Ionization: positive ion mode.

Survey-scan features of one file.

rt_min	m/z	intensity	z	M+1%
14.98	1263.505	3.1e2	1	84
15.00	1257.516	6.0e2	1	79
15.00	1861.779	2.3e2	1	113
15.01	1240.514	4.1e2	-	-
15.01	639.271	3.6e2	-	-
15.01	708.262	2.2e2	-	-
15.02	1241.499	1.5e4	-	-
15.02	1242.518	1.3e4	1	40
15.02	671.265	1.2e3	1	38
15.02	703.256	4.8e2	-	-
15.02	761.476	2.8e2	-	-
15.02	652.250	2.6e2	-	-
15.02	1246.506	2.1e2	-	-
15.03	622.848	8.8e3	1	15
15.03	623.268	8.7e3	-	-
15.03	655.270	1.1e3	1	37
15.03	687.261	1.0e3	1	43
15.03	1399.744	3.5e2	1	91
15.03	694.283	3.3e2	1	48
15.03	627.470	2.1e2	-	-
15.03	626.065	2.0e2	-	-
15.03	701.262	2.0e2	-	-
15.03	622.239	1.4e4	-	-
15.03	621.846	9.5e3	-	-
15.03	624.058	5.9e3	2	72
15.03	623.549	4.1e3	-	-
15.03	620.252	3.6e3	-	-
15.03	624.261	2.7e3	2	38
15.03	801.463	2.0e3	1	47
15.03	653.254	1.7e3	1	51
15.03	625.268	1.5e3	1	21
15.03	669.250	1.5e3	1	48
15.03	637.260	1.4e3	1	39
15.03	991.547	9.8e2	1	55
15.03	501.350	8.9e2	1	39
15.03	743.465	5.7e2	1	51
15.03	636.253	5.5e2	-	-
15.03	581.413	5.3e2	1	47
15.03	817.441	4.9e2	1	48
15.03	625.768	4.5e2	1	30
15.03	529.380	3.0e2	-	-
15.03	619.252	2.9e2	-	-
15.03	622.526	2.1e2	-	-
15.04	651.243	2.1e2	-	-
15.04	704.259	2.0e2	-	-
15.05	635.247	4.2e2	-	-
15.05	689.275	3.8e2	-	-
15.05	645.398	2.2e2	1	45
15.06	796.511	1.2e3	1	48
15.06	685.249	2.9e2	1	59
15.07	621.982	8.5e3	-	-
15.07	623.021	3.6e3	-	-
15.08	810.525	3.6e2	1	51
15.09	600.416	4.8e2	-	-
15.09	803.462	2.8e2	-	-
15.11	822.525	2.2e2	1	53
15.12	615.409	3.5e2	-	-
15.12	597.408	2.8e2	1	49
15.13	799.452	1.2e3	1	50
15.13	611.459	9.1e2	1	51
15.13	794.507	8.3e2	1	47
15.13	975.554	6.4e2	1	56
15.13	617.414	2.0e2	-	-
15.14	583.424	3.6e3	1	45
15.14	727.469	4.8e2	1	53
15.14	808.537	4.3e2	1	53
15.14	401.195	2.5e2	2	53
15.15	785.471	2.9e3	1	48
15.15	745.479	1.4e3	1	50
15.15	780.519	5.2e2	1	50
15.15	759.426	2.4e2	1	43
15.16	688.291	2.1e2	-	-
15.18	829.499	1.1e3	1	50
15.18	845.486	7.2e2	1	52
15.18	989.516	2.1e2	1	61
15.18	691.282	2.0e2	-	-
15.19	824.542	5.6e2	1	47
15.19	840.536	4.1e2	1	53
15.20	657.281	2.8e2	1	62
15.20	627.455	3.9e2	-	-
15.20	668.276	3.5e2	-	-
15.20	768.545	2.9e2	-	-
15.20	685.273	1.9e2	-	-
15.22	669.281	3.0e3	1	43
15.23	968.582	3.3e2	-	-
15.23	628.463	2.1e2	1	33
15.24	589.232	3.9e3	1	43
15.24	973.538	1.0e3	1	54
15.24	609.444	8.6e2	1	44
15.25	799.433	9.6e2	1	49
15.25	641.264	4.7e2	-	-
15.25	792.511	4.3e2	1	49
15.25	861.532	3.7e2	1	62
15.25	657.259	3.4e2	-	-
15.25	778.507	1.3e3	1	49
15.25	789.469	3.5e2	-	-
15.25	627.272	2.9e2	1	43
15.25	409.191	1.9e2	2	46
15.26	783.454	4.2e3	1	48
15.26	581.408	3.4e3	1	46
